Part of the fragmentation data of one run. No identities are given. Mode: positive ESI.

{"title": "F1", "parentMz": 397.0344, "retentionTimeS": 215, "peak_list": [[124.8545,9],[140.0180,17],[141.0237,100],[142.0306,27],[152.0715,12],[171.9878,71],[172.9924,20],[173.9874,17],[182.0293,9],[183.0367,24],[184.0444,25],[196.9967,11],[214.0047,28],[337.0185,13],[355.0268,69],[356.0269,16],[379.0145,36],[397.0358,75]]}

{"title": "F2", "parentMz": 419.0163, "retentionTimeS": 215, "peak_list": [[111.0807,7],[165.0090,8],[171.1172,7],[182.1042,6],[184.0836,8],[189.1030,7],[205.0118,10],[214.9590,7],[236.9899,48],[238.0039,8],[238.9845,9],[243.0501,6],[248.9748,7],[254.9968,7],[338.1361,7],[388.9896,9],[397.0340,8],[419.0170,100]]}

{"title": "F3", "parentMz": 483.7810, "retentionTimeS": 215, "peak_list": [[89.0589,100],[124.0816,13],[131.0698,18],[133.0862,85],[134.0993,11],[144.0790,39],[155.1028,18],[166.0897,21],[177.1077,48],[188.1019,34],[199.1245,17],[210.1172,36],[221.1382,19],[232.1316,26],[254.1402,29],[410.2630,13],[464.3052,11],[480.7510,13]]}

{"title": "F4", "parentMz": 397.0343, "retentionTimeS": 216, "peak_list": [[131.0026,7],[140.0166,15],[141.0225,54],[151.0630,8],[171.9873,92],[173.9863,13],[183.0353,21],[184.0428,40],[185.0420,15],[213.9985,26],[216.0231,7],[248.1611,7],[290.0757,8],[355.0215,59],[356.0238,14],[379.0208,17],[388.1375,7],[397.0334,100]]}

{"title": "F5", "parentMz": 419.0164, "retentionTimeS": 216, "peak_list": [[164.0643,5],[181.0837,5],[187.1428,7],[205.0192,12],[224.1300,5],[231.0418,9],[232.1320,6],[236.9891,38],[248.0770,7],[255.1203,7],[278.0270,9],[313.1233,11],[347.1629,7],[358.3960,7],[395.4665,7],[400.0388,6],[411.9601,7],[419.0178,100]]}

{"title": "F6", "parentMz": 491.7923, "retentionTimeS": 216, "peak_list": [[80.0534,19],[87.0458,23],[89.0588,87],[102.0665,18],[124.0800,17],[133.0851,100],[134.0893,17],[144.0738,14],[149.0236,18],[166.0905,24],[173.0777,15],[177.1114,63],[193.0516,43],[195.0973,12],[199.1238,12],[221.1465,17],[483.2824,19],[483.7819,14]]}

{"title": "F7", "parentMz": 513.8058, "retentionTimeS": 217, "peak_list": [[89.0593,72],[133.0849,100],[134.0883,23],[166.0877,28],[177.1123,55],[188.1023,39],[207.0504,13],[210.1152,62],[232.1291,30],[254.1430,35],[283.1701,15],[298.1710,23],[494.3038,48],[503.3168,23],[505.2946,77],[505.7936,83],[506.3065,22],[513.8004,66]]}

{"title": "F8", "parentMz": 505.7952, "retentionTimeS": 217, "peak_list": [[89.0586,100],[133.0866,61],[144.0762,11],[145.0792,6],[155.0998,22],[166.0896,26],[177.1126,49],[188.1016,23],[210.1175,21],[221.1382,18],[232.1310,14],[243.1535,7],[265.1664,15],[297.2209,6],[300.7892,7],[353.2142,6],[503.3210,6],[504.2892,12]]}

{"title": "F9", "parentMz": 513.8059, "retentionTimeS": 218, "peak_list": [[89.0587,100],[133.0839,90],[134.0903,18],[144.0798,21],[177.1085,25],[210.1158,42],[221.1464,24],[232.1354,13],[254.1459,23],[276.1541,26],[298.1697,27],[462.2613,16],[502.8181,51],[503.3230,20],[505.2939,98],[505.7959,67],[506.3018,24],[512.2525,16]]}

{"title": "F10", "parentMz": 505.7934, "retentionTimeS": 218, "peak_list": [[89.0604,78],[133.0871,100],[134.0900,17],[144.0732,18],[155.1000,34],[166.0885,39],[177.1079,34],[178.1152,25],[188.1055,50],[199.1246,17],[210.1127,27],[221.1370,18],[232.1291,26],[235.1225,16],[276.3037,14],[297.2128,19],[344.8771,14],[480.2310,15]]}

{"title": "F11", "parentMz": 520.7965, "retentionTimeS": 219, "peak_list": [[89.0591,35],[103.0375,38],[133.0865,85],[144.0726,20],[167.0826,24],[175.1084,22],[177.1110,100],[222.1497,21],[232.1292,26],[239.1200,33],[261.1337,30],[265.1117,22],[287.1784,33],[476.1006,22],[479.1598,21],[506.1889,21],[510.3017,22],[513.7837,24]]}

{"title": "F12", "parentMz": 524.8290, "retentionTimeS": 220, "peak_list": [[87.0431,22],[89.0593,74],[133.0873,100],[144.0798,23],[166.0893,40],[177.1130,38],[188.1042,23],[199.1254,41],[210.1174,14],[219.1266,12],[221.1367,19],[232.1440,13],[243.1514,23],[305.1535,15],[309.1915,16],[353.2145,12],[397.2353,12],[523.2703,38]]}

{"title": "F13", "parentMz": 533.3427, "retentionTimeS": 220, "peak_list": [[89.0579,95],[133.0860,60],[149.0236,22],[177.1117,52],[188.1043,36],[193.0471,35],[232.1338,39],[346.9785,18],[494.3088,25],[505.2899,24],[516.3133,17],[519.2429,27],[524.8344,19],[527.3071,100],[527.8019,40],[528.2990,21],[531.2636,17],[531.3796,19]]}

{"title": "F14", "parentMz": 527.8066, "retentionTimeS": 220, "peak_list": [[80.0546,21],[89.0583,67],[103.0398,16],[109.0737,15],[133.0874,100],[144.0774,37],[166.0913,36],[177.1131,56],[188.1032,35],[208.1457,17],[210.1135,42],[221.1333,17],[232.1294,43],[254.1444,56],[265.1483,15],[374.0186,18],[516.8202,22],[525.2938,24]]}

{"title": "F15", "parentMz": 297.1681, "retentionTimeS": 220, "peak_list": [[84.0815,5],[170.0792,3],[193.1090,4],[207.0033,5],[227.1270,5],[234.0124,4],[281.1726,3],[284.0454,3],[294.1240,7],[295.1660,6],[297.1664,100]]}

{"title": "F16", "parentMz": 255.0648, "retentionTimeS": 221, "peak_list": [[92.0465,79],[112.0368,68],[115.0532,79],[125.0646,71],[137.0224,50],[175.0068,79],[175.0582,53],[180.0651,62],[180.1102,82],[181.0629,68],[191.0514,71],[195.0391,82],[200.0809,68],[214.9245,65],[221.1510,91],[237.1464,68],[239.1654,100],[252.0534,59]]}

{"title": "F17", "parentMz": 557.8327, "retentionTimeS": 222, "peak_list": [[89.0584,52],[133.0868,61],[155.0969,13],[177.1105,37],[188.1035,18],[221.1347,15],[232.1325,15],[254.1413,34],[262.1276,13],[276.1566,16],[546.8414,36],[547.3499,48],[547.8419,19],[549.3170,90],[549.8279,48],[550.3123,16],[555.8529,20],[557.8361,100]]}

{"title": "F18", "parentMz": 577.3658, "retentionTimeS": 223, "peak_list": [[89.0589,99],[133.0857,72],[146.0895,21],[177.1126,68],[193.0483,100],[199.1256,17],[221.1375,38],[254.1396,31],[295.7027,18],[353.2151,15],[560.3328,15],[563.2640,21],[568.8576,52],[569.3561,26],[571.3343,64],[571.8397,18],[575.7847,26],[577.3599,43]]}

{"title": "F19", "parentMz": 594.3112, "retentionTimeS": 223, "peak_list": [[120.0795,28],[132.0914,10],[165.0594,17],[183.1155,10],[201.1225,50],[207.1144,27],[216.0136,11],[225.1354,12],[229.1182,39],[232.1946,11],[298.1264,10],[300.1881,13],[316.1495,16],[317.1558,12],[552.5886,11],[591.2016,13],[591.3182,11],[594.3186,100]]}

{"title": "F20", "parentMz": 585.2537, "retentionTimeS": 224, "peak_list": [[89.0581,4],[103.0378,5],[124.0797,4],[133.0881,14],[146.0958,7],[243.1351,5],[320.9636,5],[332.0485,5],[395.0665,5],[486.2503,5],[494.1819,5],[520.8510,5],[577.2886,5],[581.7828,5],[582.3236,100],[582.8245,49],[583.3193,13],[585.2540,63]]}

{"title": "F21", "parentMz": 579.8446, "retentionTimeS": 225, "peak_list": [[87.0454,25],[89.0588,100],[102.0677,18],[133.0857,71],[134.0887,17],[146.0953,28],[147.0667,19],[155.0985,37],[177.1104,85],[193.0514,50],[195.0900,19],[210.1115,24],[221.1364,38],[243.1547,28],[265.1624,18],[563.2816,18],[571.3317,21],[579.8475,76]]}

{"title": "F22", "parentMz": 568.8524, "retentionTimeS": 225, "peak_list": [[87.0449,38],[89.0610,100],[103.0400,14],[131.0709,20],[133.0854,57],[147.0424,17],[162.0895,13],[177.1120,41],[188.1043,19],[199.1234,19],[232.1334,13],[297.1483,16],[321.1915,15],[384.0686,20],[419.7707,14],[511.0471,16],[566.2723,15],[567.2911,52]]}

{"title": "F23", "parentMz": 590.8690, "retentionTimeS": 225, "peak_list": [[87.0462,17],[89.0607,49],[99.9964,10],[102.0665,17],[133.0845,100],[177.1129,31],[188.1035,19],[199.1121,10],[221.1404,25],[254.1458,21],[259.0660,10],[276.1434,13],[375.2019,11],[388.8774,11],[417.0575,10],[560.3371,12],[589.3129,58],[590.8621,17]]}

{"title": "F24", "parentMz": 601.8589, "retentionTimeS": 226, "peak_list": [[89.0588,65],[102.0641,15],[133.0861,46],[144.0782,18],[166.0893,18],[177.1108,44],[254.1436,23],[276.1618,18],[486.2619,13],[524.8289,15],[590.8601,42],[591.3790,31],[593.3457,51],[593.8423,17],[599.3948,53],[599.8705,20],[600.2326,14],[601.8650,100]]}

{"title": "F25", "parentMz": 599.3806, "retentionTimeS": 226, "peak_list": [[87.0438,12],[89.0583,100],[117.0883,18],[133.0842,66],[177.1131,29],[188.1019,32],[232.1317,22],[372.9649,13],[483.3554,16],[486.2646,12],[501.3730,20],[502.3771,14],[503.4220,13],[590.8605,26],[591.8306,29],[593.3479,32],[593.8497,21],[597.3351,15]]}

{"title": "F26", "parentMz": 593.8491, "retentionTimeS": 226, "peak_list": [[89.0590,78],[102.0667,13],[133.0857,100],[144.0753,33],[177.1120,33],[188.1085,17],[199.1261,30],[199.9579,14],[210.1134,12],[221.1437,19],[225.0922,15],[254.1446,20],[319.3170,13],[353.2066,13],[359.1658,12],[590.3140,15],[590.8746,26],[591.3706,18]]}

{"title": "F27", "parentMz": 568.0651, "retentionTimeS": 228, "peak_list": [[173.0481,13],[197.1487,8],[221.1261,8],[249.0598,9],[299.1338,9],[309.1887,9],[385.0306,14],[386.0389,90],[387.0294,16],[391.1919,7],[470.3010,13],[470.4443,8],[473.7511,8],[488.8704,8],[545.9767,9],[552.6183,9],[565.4019,11],[568.0638,100]]}

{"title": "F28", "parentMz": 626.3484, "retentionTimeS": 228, "peak_list": [[245.9369,5],[247.9316,3],[267.9394,4],[274.9353,3],[289.9436,3],[292.9210,3],[331.9543,5],[393.9698,3],[476.9972,4],[541.0059,7],[559.0236,3],[622.0223,5],[623.0316,100],[623.8734,7],[624.0358,28],[624.3232,3],[624.3715,5],[626.3492,14]]}

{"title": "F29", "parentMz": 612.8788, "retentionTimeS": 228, "peak_list": [[89.0585,63],[117.0898,14],[133.0854,100],[155.1006,26],[166.0823,17],[177.1096,17],[199.1204,23],[221.1366,35],[232.1284,28],[353.2223,15],[438.2376,18],[501.3825,20],[502.8124,23],[519.3734,19],[537.3867,17],[610.3236,16],[611.2681,17],[611.3320,45]]}

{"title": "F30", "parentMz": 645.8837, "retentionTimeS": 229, "peak_list": [[89.0596,30],[133.0867,68],[177.1127,31],[221.1379,14],[252.1688,8],[483.2344,14],[576.8090,10],[628.2770,9],[634.6534,9],[634.8964,30],[637.3734,31],[637.8788,11],[638.3851,21],[643.4012,26],[643.9089,46],[644.0098,67],[644.3302,11],[645.8837,100]]}

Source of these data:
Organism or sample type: Homo sapiens
Mass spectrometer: maXis
Study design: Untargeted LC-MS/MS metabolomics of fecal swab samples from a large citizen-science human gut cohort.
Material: feces
Extract: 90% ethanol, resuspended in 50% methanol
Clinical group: unhealthy (not otherwise specified)
Project: AmericanGut3K dataset
